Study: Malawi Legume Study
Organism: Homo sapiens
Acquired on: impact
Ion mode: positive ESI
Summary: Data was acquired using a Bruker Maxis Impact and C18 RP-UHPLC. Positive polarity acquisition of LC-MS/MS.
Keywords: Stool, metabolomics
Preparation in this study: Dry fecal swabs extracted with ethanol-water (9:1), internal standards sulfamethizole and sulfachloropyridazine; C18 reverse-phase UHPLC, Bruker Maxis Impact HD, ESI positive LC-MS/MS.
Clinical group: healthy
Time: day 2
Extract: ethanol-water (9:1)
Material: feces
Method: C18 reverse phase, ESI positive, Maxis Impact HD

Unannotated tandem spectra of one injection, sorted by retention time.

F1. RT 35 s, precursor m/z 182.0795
79.071   72; 97.970   110; 122.061   65; 123.041   60; 130.101   67; 131.972   52; 135.069   51; 159.970   101; 168.964   60; 182.079   999

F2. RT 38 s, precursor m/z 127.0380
84.960   260; 102.970   120; 109.026   48; 115.027   53; 127.040   999

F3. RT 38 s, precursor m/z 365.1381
100.076   78; 167.018   81; 183.169   78; 232.078   73; 237.139   131; 247.105   86; 262.104   97; 327.363   84; 337.191   86; 365.139   999

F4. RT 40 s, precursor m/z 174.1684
85.063   50; 99.009   23; 102.093   21; 103.057   13; 114.092   57; 132.002   13; 150.013   44; 156.139   999; 157.141   76; 174.168   241

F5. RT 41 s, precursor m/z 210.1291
118.860   325; 150.063   387; 152.035   350; 163.051   412; 163.112   437; 174.062   462; 178.054   400; 185.010   337; 193.019   500; 210.128   999

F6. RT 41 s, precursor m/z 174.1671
85.065   63; 86.066   22; 104.140   16; 114.090   55; 115.096   22; 136.081   20; 151.040   28; 156.138   999; 157.143   179; 174.168   244

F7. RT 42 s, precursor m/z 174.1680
85.065   41; 89.109   21; 102.092   16; 114.091   64; 149.874   15; 150.015   18; 151.038   20; 156.139   999; 157.141   118; 174.167   201

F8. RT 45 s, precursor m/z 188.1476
86.096   335; 87.099   50; 114.091   59; 128.107   674; 129.111   69; 131.119   41; 145.133   999; 146.135   86; 169.133   66; 188.146   266

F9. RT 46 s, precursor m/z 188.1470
86.096   497; 87.100   47; 114.093   37; 128.107   643; 129.112   76; 145.134   999; 146.138   66; 163.944   28; 169.133   104; 188.147   119

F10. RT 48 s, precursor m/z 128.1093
81.050   874; 82.066   625; 83.088   999; 84.047   593; 99.044   562; 101.046   656; 109.029   718

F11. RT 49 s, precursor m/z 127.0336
81.035   489; 84.956   850; 97.991   446; 100.013   702; 108.044   638; 110.065   574; 120.971   999

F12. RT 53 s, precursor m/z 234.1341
86.059   365; 104.068   79; 112.039   88; 170.117   79; 184.060   93; 191.114   108; 198.104   96; 221.038   79; 228.996   76; 234.131   999

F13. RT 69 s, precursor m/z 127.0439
84.960   999; 97.031   172; 109.039   316; 114.973   137

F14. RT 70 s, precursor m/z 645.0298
145.904   360; 283.085   400; 315.108   346; 379.060   360; 394.448   480; 544.003   333; 554.964   480; 603.953   346; 623.019   426; 645.032   999

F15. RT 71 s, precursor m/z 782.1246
143.013   99; 144.081   619; 161.105   999; 162.103   126; 313.090   149; 408.427   146; 492.033   112; 539.964   103; 622.029   529; 644.011   132

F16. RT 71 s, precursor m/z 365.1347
83.023   86; 87.028   78; 179.079   63; 207.144   83; 253.040   66; 267.088   83; 306.929   61; 337.200   58; 363.179   93; 365.134   999

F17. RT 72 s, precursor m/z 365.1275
175.129   442; 181.002   442; 212.996   442; 214.077   491; 216.224   737; 232.903   409; 237.064   442; 323.153   573; 337.210   999; 363.198   655

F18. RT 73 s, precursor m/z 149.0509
77.040   178; 99.002   178; 105.035   999; 106.039   178; 112.987   200; 132.001   155; 138.986   340; 140.980   118

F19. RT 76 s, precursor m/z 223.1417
107.022   129; 114.054   81; 118.037   81; 159.966   81; 165.057   129; 165.970   81; 176.980   98; 177.983   81; 204.053   95; 223.143   999

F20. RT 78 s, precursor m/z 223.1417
84.960   63; 102.974   84; 152.953   68; 165.065   197; 166.020   61; 182.129   75; 188.975   84; 202.031   70; 207.031   73; 223.142   999

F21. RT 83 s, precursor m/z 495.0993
183.035   164; 191.006   91; 218.008   81; 227.025   76; 245.035   358; 341.033   118; 361.059   999; 362.065   105; 366.031   86; 398.964   81

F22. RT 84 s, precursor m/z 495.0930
209.015   174; 245.035   167; 256.077   134; 259.040   110; 304.027   104; 341.153   140; 343.047   464; 361.061   999; 365.078   94; 415.975   94

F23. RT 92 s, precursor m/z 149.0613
95.049   19; 102.965   26; 104.008   23; 105.034   122; 110.060   22; 122.021   20; 125.037   23; 130.088   24; 140.951   17; 149.060   999

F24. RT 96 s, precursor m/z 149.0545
77.039   518; 84.959   518; 105.034   999; 110.087   691; 123.032   538; 124.016   480; 130.085   980; 138.004   557; 147.049   538

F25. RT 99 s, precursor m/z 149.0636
88.016   35; 98.977   57; 105.034   259; 117.015   39; 122.026   53; 149.061   999

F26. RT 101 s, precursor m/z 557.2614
243.150   356; 316.925   130; 327.385   85; 337.099   999; 338.100   97; 340.897   103; 370.916   124; 476.937   94; 539.168   118; 554.303   94

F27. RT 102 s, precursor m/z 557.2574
236.032   110; 243.145   340; 322.208   89; 331.202   78; 337.103   999; 338.111   304; 384.993   78; 433.927   78; 458.143   107; 514.135   95

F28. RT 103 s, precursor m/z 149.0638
88.018   438; 104.012   403; 105.001   403; 105.036   999; 116.003   438; 121.036   578; 130.009   280; 131.001   333; 131.049   473

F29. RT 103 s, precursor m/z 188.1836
99.083   360; 114.971   148; 137.952   100; 146.053   132; 146.083   96; 153.055   140; 159.008   160; 159.998   96; 170.153   999; 171.159   300

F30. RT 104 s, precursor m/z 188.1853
89.941   130; 99.080   341; 123.946   149; 144.988   115; 158.999   125; 162.056   230; 165.012   134; 170.154   999; 181.954   254; 184.118   168

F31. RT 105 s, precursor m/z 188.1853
99.080   106; 114.055   112; 116.109   103; 136.954   148; 143.056   103; 167.058   88; 170.022   85; 170.153   999; 171.154   163; 183.954   91

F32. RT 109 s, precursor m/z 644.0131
90.978   71; 149.061   73; 168.041   64; 267.980   67; 291.134   71; 473.041   113; 517.960   96; 536.890   80; 640.996   122; 644.010   999

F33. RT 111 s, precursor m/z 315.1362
105.034   133; 117.069   25; 130.898   26; 149.060   999; 150.064   164; 159.070   36; 171.152   32; 187.008   43; 245.069   25; 296.973   27

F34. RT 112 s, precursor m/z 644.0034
129.925   34; 272.019   38; 332.134   36; 341.235   37; 383.956   37; 410.071   74; 506.094   71; 572.479   44; 641.018   108; 644.011   999

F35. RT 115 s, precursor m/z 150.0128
105.035   999; 106.964   198; 134.897   188; 150.015   556

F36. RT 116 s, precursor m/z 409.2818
86.095   306; 102.931   87; 103.124   999; 104.126   186; 161.011   87; 300.029   96; 324.877   108; 357.190   87; 390.891   87; 409.284   93

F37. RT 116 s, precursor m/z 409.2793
86.096   236; 103.123   999; 186.967   101; 257.153   91; 259.934   107; 284.202   107; 289.061   101; 330.035   126; 351.699   95; 409.279   277

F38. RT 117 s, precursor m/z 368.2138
105.070   54; 177.020   40; 203.182   44; 238.152   113; 322.098   49; 325.096   44; 341.144   55; 366.127   72; 366.168   78; 368.214   999

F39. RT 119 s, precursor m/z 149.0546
84.961   413; 88.012   396; 90.979   310; 99.010   775; 103.053   345; 105.033   999; 132.002   551; 138.040   310

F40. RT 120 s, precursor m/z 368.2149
238.155   46; 239.152   37; 247.936   24; 248.138   38; 261.125   22; 271.925   23; 318.938   25; 350.208   44; 366.137   116; 368.216   999

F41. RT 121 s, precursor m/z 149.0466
93.062   87; 105.034   999; 106.051   83; 130.064   117; 131.971   133; 131.998   171; 135.935   75

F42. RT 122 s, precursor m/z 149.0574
80.992   34; 95.035   32; 105.034   199; 106.038   37; 122.015   58; 126.039   66; 128.014   34; 144.980   31; 149.060   999

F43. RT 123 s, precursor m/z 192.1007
133.055   54; 135.047   56; 149.011   54; 149.089   86; 150.092   75; 167.858   59; 169.038   83; 177.016   64; 180.957   94; 192.102   999

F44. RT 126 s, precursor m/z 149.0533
105.033   999; 106.030   161; 128.020   184

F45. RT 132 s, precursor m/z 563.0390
236.066   51; 245.737   60; 293.014   999; 294.022   155; 295.019   174; 311.025   73; 331.915   51; 344.995   101; 363.008   101; 429.210   55

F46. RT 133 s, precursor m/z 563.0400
116.027   86; 250.119   83; 271.033   102; 292.961   70; 293.014   999; 293.064   89; 294.018   94; 295.012   185; 313.037   78; 465.272   73

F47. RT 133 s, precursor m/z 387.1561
85.052   66; 121.099   68; 226.790   66; 235.906   72; 249.956   72; 284.104   66; 306.012   66; 313.196   72; 360.154   77; 387.153   999

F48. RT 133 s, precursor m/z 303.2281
126.132   72; 136.076   54; 142.114   70; 144.140   999; 157.082   76; 185.130   45; 243.076   47; 260.037   52; 285.072   41; 303.226   361

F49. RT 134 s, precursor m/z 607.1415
198.040   104; 202.900   80; 235.942   75; 337.107   999; 338.106   446; 359.131   77; 409.065   88; 474.510   83; 497.008   77; 515.968   75

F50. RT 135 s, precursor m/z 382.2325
194.926   114; 254.161   124; 274.969   124; 295.057   138; 308.991   111; 330.653   149; 337.179   149; 338.971   121; 344.836   121; 382.235   999

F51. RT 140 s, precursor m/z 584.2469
253.075   51; 270.131   999; 271.127   74; 337.059   55; 337.105   977; 338.106   209; 378.118   56; 433.072   47; 448.946   46; 545.083   47

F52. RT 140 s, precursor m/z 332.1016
105.034   56; 130.066   53; 149.060   999; 150.064   183; 239.067   57; 261.115   54; 286.096   68; 288.205   76; 304.103   77; 332.103   172

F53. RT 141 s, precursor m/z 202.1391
84.964   126; 125.083   167; 126.091   410; 138.085   117; 149.103   120; 151.062   142; 179.089   117; 180.084   120; 196.120   161; 202.140   999

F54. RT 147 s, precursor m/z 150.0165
105.033   422; 106.037   162; 117.009   190; 128.024   239; 150.014   999

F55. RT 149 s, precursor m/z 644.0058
181.998   102; 252.046   115; 333.024   118; 435.973   171; 479.158   105; 479.982   108; 497.135   102; 568.595   115; 581.947   122; 644.007   999

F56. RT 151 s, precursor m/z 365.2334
147.116   952; 164.068   587; 187.118   618; 192.020   618; 269.186   999; 274.934   808; 303.201   571; 303.943   714; 311.159   618; 349.232   920

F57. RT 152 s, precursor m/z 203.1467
83.086   229; 108.079   75; 125.083   132; 126.089   220; 140.100   121; 168.101   195; 177.104   151; 184.174   69; 195.115   112; 203.149   999

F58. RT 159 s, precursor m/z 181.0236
110.066   91; 120.079   91; 131.030   81; 138.093   88; 154.994   84; 157.008   142; 159.964   81; 169.041   115; 171.043   98; 181.025   999

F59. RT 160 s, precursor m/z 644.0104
80.948   63; 245.138   77; 332.121   74; 337.099   151; 338.089   70; 365.987   70; 383.985   65; 485.026   70; 485.064   77; 644.016   999

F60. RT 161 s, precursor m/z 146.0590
84.957   63; 98.976   82; 106.037   82; 115.060   95; 118.064   734; 119.003   149; 122.020   107; 123.023   76; 138.113   85; 146.059   999

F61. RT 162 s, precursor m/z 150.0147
95.048   602; 103.053   380; 105.034   777; 112.991   317; 124.029   999; 128.016   983; 133.009   333; 144.025   317; 150.015   682

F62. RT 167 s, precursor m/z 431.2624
146.036   85; 166.087   134; 195.118   145; 221.120   87; 262.199   85; 278.913   82; 307.194   355; 308.186   175; 358.381   117; 431.264   999

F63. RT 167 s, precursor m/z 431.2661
161.104   45; 177.091   63; 195.117   59; 203.152   48; 207.113   52; 221.130   43; 306.189   43; 307.188   277; 412.650   59; 431.266   999

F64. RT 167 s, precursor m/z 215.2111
84.088   87; 86.097   382; 103.120   96; 143.981   87; 164.899   96; 170.066   90; 179.105   99; 191.073   90; 197.016   133; 215.211   999

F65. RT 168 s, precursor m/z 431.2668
112.073   65; 133.090   57; 194.026   75; 195.113   162; 221.135   65; 243.045   98; 307.189   543; 308.187   64; 413.231   59; 431.264   999

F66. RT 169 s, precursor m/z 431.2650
120.081   158; 166.084   149; 195.113   171; 202.082   139; 221.127   213; 245.201   126; 306.692   123; 307.191   372; 374.698   126; 431.266   999

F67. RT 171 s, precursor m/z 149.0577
99.001   42; 105.035   326; 117.056   100; 123.050   57; 130.063   170; 131.071   52; 132.007   107; 146.037   47; 147.030   62; 149.060   999

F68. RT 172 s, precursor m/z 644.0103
149.058   134; 167.132   112; 182.078   131; 278.880   121; 324.075   102; 365.134   109; 517.057   109; 571.091   115; 629.914   128; 644.010   999

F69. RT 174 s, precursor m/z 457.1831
136.073   37; 137.081   29; 164.071   83; 172.091   48; 228.076   55; 314.088   169; 332.099   999; 333.055   26; 333.103   168; 457.177   82

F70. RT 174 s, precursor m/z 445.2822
166.084   31; 180.100   58; 195.116   61; 207.117   59; 261.157   29; 276.204   31; 303.173   31; 321.202   173; 322.214   40; 445.280   999

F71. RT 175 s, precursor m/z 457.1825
136.076   107; 164.073   250; 200.079   75; 228.080   66; 314.089   166; 331.992   66; 332.097   999; 333.103   337; 334.100   60; 457.188   216

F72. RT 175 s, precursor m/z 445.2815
126.091   51; 162.112   33; 180.100   72; 195.109   50; 221.123   63; 276.200   43; 320.192   34; 321.205   193; 322.212   45; 445.280   999

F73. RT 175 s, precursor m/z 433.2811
114.093   85; 168.102   140; 206.079   56; 247.144   81; 249.158   65; 276.017   60; 307.187   298; 308.196   227; 431.266   207; 433.279   999

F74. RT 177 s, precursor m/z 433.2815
168.103   79; 169.106   39; 177.102   24; 180.102   29; 195.113   22; 303.165   39; 308.195   104; 391.211   53; 431.267   42; 433.282   999

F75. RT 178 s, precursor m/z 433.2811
83.085   28; 131.119   53; 168.103   88; 180.102   89; 290.188   31; 303.172   115; 304.179   59; 308.196   36; 309.209   31; 433.283   999

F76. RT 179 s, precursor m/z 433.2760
116.001   103; 180.104   528; 303.133   74; 303.168   454; 304.169   215; 308.198   163; 400.103   85; 401.406   76; 414.212   76; 433.281   999

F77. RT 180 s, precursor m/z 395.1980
193.041   130; 212.106   391; 226.120   231; 271.121   999; 272.126   293; 336.160   160; 337.104   130; 350.948   133; 371.027   136; 395.194   652

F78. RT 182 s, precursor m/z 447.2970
145.135   22; 168.102   137; 180.102   56; 221.123   18; 303.168   67; 321.203   31; 322.211   97; 445.243   26; 445.283   137; 447.297   999

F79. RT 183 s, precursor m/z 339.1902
126.086   18; 136.079   27; 137.074   15; 164.070   103; 182.077   74; 183.085   17; 201.003   15; 303.116   18; 306.166   13; 337.105   999

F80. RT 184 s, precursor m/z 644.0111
126.099   113; 146.062   93; 169.093   96; 180.102   101; 250.225   113; 301.163   90; 435.111   90; 585.224   93; 641.338   136; 644.009   999

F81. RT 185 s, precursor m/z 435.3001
126.091   40; 131.118   482; 132.117   48; 180.102   999; 181.108   96; 305.186   360; 306.128   41; 306.192   124; 433.284   48; 435.295   60

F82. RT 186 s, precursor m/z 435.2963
114.090   77; 121.087   46; 126.096   37; 131.084   29; 131.118   487; 132.114   30; 180.102   999; 181.105   158; 305.184   342; 306.189   44

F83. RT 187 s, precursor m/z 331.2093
105.031   110; 149.059   995; 210.080   52; 262.068   75; 280.162   58; 286.083   75; 312.144   83; 315.138   86; 329.191   100; 331.207   999

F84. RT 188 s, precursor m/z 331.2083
105.034   71; 128.073   33; 130.069   42; 149.059   676; 150.064   106; 257.176   28; 295.013   29; 318.908   27; 329.187   94; 331.210   999

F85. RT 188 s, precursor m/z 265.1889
129.159   67; 137.089   72; 148.085   75; 177.959   70; 179.069   70; 191.015   103; 204.040   126; 216.088   75; 242.108   83; 265.193   999

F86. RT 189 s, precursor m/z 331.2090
83.088   27; 105.046   21; 149.002   27; 149.060   469; 216.955   32; 239.162   24; 245.072   23; 329.153   22; 329.197   114; 331.209   999

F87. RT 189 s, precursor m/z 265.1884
193.038   101; 197.996   127; 199.098   86; 225.118   92; 236.029   117; 241.089   114; 242.949   120; 259.097   95; 260.970   105; 265.188   999

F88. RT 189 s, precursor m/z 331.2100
105.034   101; 149.059   546; 150.063   103; 152.040   40; 209.063   40; 209.091   42; 272.153   48; 323.692   41; 329.188   103; 331.208   999

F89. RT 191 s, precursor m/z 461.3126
168.102   146; 177.018   146; 261.172   125; 270.177   122; 299.228   176; 336.142   166; 352.164   119; 459.230   119; 459.288   400; 461.309   999

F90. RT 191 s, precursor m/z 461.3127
124.074   112; 142.062   99; 159.145   124; 168.102   179; 279.147   99; 303.163   124; 336.231   303; 337.239   102; 459.301   192; 461.310   999

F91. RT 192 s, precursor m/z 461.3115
124.074   73; 145.132   79; 159.147   126; 168.115   84; 180.097   104; 300.147   73; 303.167   75; 406.985   73; 459.286   137; 461.315   999

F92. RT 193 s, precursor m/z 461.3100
133.975   76; 159.114   100; 168.103   80; 169.075   93; 178.087   85; 180.098   71; 303.127   80; 303.166   108; 336.225   147; 461.312   999

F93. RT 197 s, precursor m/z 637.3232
269.123   68; 271.149   88; 285.159   93; 343.164   587; 344.174   999; 345.177   141; 469.259   121; 512.238   123; 635.317   210; 637.326   902

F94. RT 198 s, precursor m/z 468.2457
211.120   168; 271.141   142; 285.163   268; 297.180   76; 329.149   98; 343.161   148; 344.173   512; 345.168   154; 465.202   74; 468.250   999

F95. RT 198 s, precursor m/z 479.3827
206.085   179; 348.085   118; 366.019   127; 370.145   152; 416.796   111; 425.349   152; 443.352   161; 444.337   130; 461.364   136; 479.384   999

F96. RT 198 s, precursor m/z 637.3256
271.144   109; 284.151   92; 285.153   129; 343.165   737; 344.174   999; 345.179   279; 469.261   176; 512.242   102; 635.317   107; 637.319   885

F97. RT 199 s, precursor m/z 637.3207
211.120   62; 271.145   88; 285.162   74; 343.168   757; 344.172   789; 345.179   211; 469.259   124; 512.242   76; 635.311   156; 637.323   999

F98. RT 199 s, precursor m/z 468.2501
180.105   134; 261.027   80; 261.114   108; 285.166   138; 305.185   91; 343.169   222; 344.173   999; 345.176   173; 402.733   84; 468.252   580

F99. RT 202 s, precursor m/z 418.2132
219.095   83; 220.099   63; 233.101   59; 235.120   263; 249.136   185; 294.135   999; 295.142   360; 296.148   92; 307.991   81; 418.210   755

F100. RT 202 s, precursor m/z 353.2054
124.077   123; 136.079   258; 164.044   115; 164.071   780; 165.076   128; 182.082   999; 183.082   179; 316.092   123; 345.142   101; 351.118   130

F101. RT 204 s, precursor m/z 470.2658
126.092   33; 166.087   58; 180.104   47; 272.149   38; 285.163   50; 344.177   62; 345.179   365; 346.187   119; 468.251   93; 470.265   999

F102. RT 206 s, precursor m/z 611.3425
229.071   125; 285.158   130; 344.176   358; 345.176   143; 468.250   383; 591.322   156; 593.337   358; 594.341   138; 609.311   174; 611.339   999

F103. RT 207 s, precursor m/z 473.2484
124.075   105; 180.102   999; 181.104   98; 303.171   269; 345.179   161; 347.161   194; 348.162   83; 470.268   299; 471.268   130; 473.244   171

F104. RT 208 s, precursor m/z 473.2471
180.102   999; 181.099   75; 303.170   389; 304.171   163; 345.177   281; 346.186   94; 347.157   373; 470.260   110; 471.270   306; 473.245   224

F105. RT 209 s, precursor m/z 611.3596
211.126   221; 245.147   253; 344.172   610; 468.248   999; 469.249   300; 485.275   258; 592.316   305; 593.337   600; 609.319   305; 609.351   247

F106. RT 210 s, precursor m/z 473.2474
124.075   47; 168.068   59; 180.102   999; 303.172   377; 304.178   58; 345.182   57; 347.162   300; 348.164   47; 470.268   57; 473.250   99

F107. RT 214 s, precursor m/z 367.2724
117.093   155; 159.114   108; 175.132   118; 198.093   108; 266.069   122; 282.121   115; 324.144   108; 325.157   216; 329.228   128; 365.135   999

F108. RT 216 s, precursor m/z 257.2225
85.098   65; 86.096   111; 133.103   55; 145.133   999; 164.082   63; 182.146   65; 215.217   69; 235.017   57; 255.081   57; 257.225   701

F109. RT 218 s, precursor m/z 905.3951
371.265   46; 464.208   40; 475.176   79; 494.724   45; 507.230   41; 597.230   57; 621.077   48; 767.341   50; 902.438   49; 905.392   999

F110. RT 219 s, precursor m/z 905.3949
258.116   58; 299.133   50; 430.935   46; 513.046   46; 597.228   103; 629.565   47; 875.344   50; 890.352   51; 903.374   78; 905.393   999

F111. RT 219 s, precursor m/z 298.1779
83.085   328; 126.091   999; 198.119   173; 225.135   276; 270.135   125; 282.023   148; 285.162   250; 289.162   180; 289.685   129; 298.178   392

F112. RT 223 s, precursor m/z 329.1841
105.039   42; 126.090   36; 130.079   35; 149.023   26; 149.059   222; 267.145   24; 278.070   30; 285.192   25; 310.125   27; 329.184   999

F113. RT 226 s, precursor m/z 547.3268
272.150   252; 297.157   503; 298.168   397; 299.169   263; 420.224   293; 421.233   408; 422.244   457; 423.246   183; 545.314   848; 547.325   999

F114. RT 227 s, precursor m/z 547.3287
271.148   400; 272.154   262; 297.161   462; 298.169   982; 299.172   324; 421.246   272; 422.242   544; 424.263   295; 545.317   672; 547.325   999

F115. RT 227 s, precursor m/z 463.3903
97.065   106; 180.099   203; 183.123   122; 230.119   122; 276.131   110; 363.164   106; 368.888   106; 429.259   126; 446.374   171; 463.392   999

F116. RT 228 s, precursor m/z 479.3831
180.103   137; 190.081   121; 251.180   155; 300.147   108; 392.456   111; 459.166   105; 459.679   113; 477.257   105; 477.413   306; 479.381   999

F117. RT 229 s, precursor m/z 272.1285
123.084   135; 198.087   149; 199.093   135; 222.183   121; 226.943   132; 238.260   156; 249.127   118; 254.255   135; 257.109   194; 272.127   999

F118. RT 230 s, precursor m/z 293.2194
99.024   75; 126.092   72; 136.071   77; 197.088   89; 203.081   82; 215.183   84; 259.165   70; 280.163   72; 281.004   111; 293.220   999
